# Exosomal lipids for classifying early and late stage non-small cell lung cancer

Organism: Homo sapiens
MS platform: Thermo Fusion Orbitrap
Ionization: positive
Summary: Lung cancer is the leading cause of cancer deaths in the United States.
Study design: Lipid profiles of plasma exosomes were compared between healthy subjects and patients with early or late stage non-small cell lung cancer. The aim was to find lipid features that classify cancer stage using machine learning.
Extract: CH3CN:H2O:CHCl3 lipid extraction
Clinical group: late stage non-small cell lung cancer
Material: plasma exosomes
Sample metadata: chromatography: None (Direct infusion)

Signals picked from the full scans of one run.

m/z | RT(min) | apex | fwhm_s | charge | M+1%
630.804 | 7.24 | 2.9e4 | 32 | - | -
874.786 | 7.33 | 2.8e5 | 22 | - | -
649.466 | 7.33 | 1.2e5 | 135 | - | -
569.433 | 7.33 | 4.5e4 | 210 | - | -
283.263 | 7.33 | 2.9e4 | 38 | - | -
847.758 | 7.33 | 2.7e4 | 59 | - | -
831.805 | 7.33 | 2.4e4 | 32 | - | -
1058.919 | 7.42 | 4.9e4 | 168 | - | -
696.847 | 7.42 | 3.2e4 | 76 | - | -
674.593 | 7.42 | 2.9e4 | 38 | - | -
907.772 | 7.51 | 8.2e4 | 135 | - | -
616.773 | 7.51 | 3.1e4 | 70 | - | -
686.200 | 7.51 | 3.0e4 | 59 | - | -
697.849 | 7.60 | 5.2e4 | 135 | - | -
703.867 | 7.60 | 4.9e4 | 108 | - | -
499.905 | 7.60 | 4.1e4 | 43 | - | -
447.904 | 7.60 | 4.0e4 | 162 | - | -
709.136 | 7.60 | 2.8e4 | 32 | - | -
203.143 | 7.60 | 2.7e4 | 43 | - | -
924.801 | 7.60 | 2.4e4 | 38 | - | -
450.379 | 7.69 | 3.2e4 | 92 | - | -
301.329 | 7.69 | 3.0e4 | 102 | - | -
784.585 | 7.78 | 1.5e5 | 32 | - | -
871.758 | 7.78 | 3.6e4 | 102 | - | -
227.201 | 7.78 | 3.5e4 | 65 | - | -
631.114 | 7.78 | 3.1e4 | 75 | - | -
412.434 | 7.78 | 3.0e4 | 81 | - | -
511.328 | 7.78 | 2.7e4 | 43 | - | -
257.179 | 7.78 | 2.7e4 | 59 | - | -
900.801 | 7.87 | 2.2e5 | 59 | - | -
376.319 | 7.87 | 1.5e5 | 27 | - | -
354.337 | 7.87 | 1.1e5 | 43 | - | -
694.496 | 7.87 | 6.1e4 | 97 | - | -
531.468 | 7.87 | 4.2e4 | 172 | - | -
280.162 | 7.87 | 3.5e4 | 81 | - | -
392.313 | 7.87 | 3.3e4 | 97 | - | -
337.329 | 7.87 | 3.3e4 | 59 | - | -
851.789 | 7.87 | 3.2e4 | 108 | - | -
704.578 | 7.87 | 3.0e4 | 81 | - | -
218.139 | 7.87 | 2.9e4 | 119 | - | -
